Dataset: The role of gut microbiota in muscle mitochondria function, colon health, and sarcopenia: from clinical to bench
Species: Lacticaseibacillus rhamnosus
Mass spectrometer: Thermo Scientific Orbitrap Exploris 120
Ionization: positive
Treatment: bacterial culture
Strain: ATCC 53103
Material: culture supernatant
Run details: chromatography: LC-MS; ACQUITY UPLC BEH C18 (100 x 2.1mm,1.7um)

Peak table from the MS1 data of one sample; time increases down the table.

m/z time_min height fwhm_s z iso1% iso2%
280.1 5.16 2.0e6 22 1 13 26
318.1 5.16 8.8e5 22 - - -
286.2 5.16 8.3e5 5 1 11 -
233.1 5.16 8.1e5 20 - - -
247.1 5.16 5.3e5 13 - - -
276.1 5.17 1.7e6 24 1 14 -
313.2 5.17 1.5e6 4 - - -
234.1 5.17 1.5e6 21 - - -
157.6 5.17 8.9e5 5 - - -
74.1 5.17 5.1e5 31 - - -
496.8 5.18 1.3e6 5 1 16 -
497.3 5.18 6.2e5 5 - - -
235.1 5.19 1.9e6 13 1 8 -
262.1 5.19 9.0e5 23 - - -
295.2 5.20 5.3e5 24 - - -
328.1 5.22 1.3e6 26 - - -
72.1 5.22 5.7e5 91 - - -
156.1 5.24 1.0e6 41 - - -
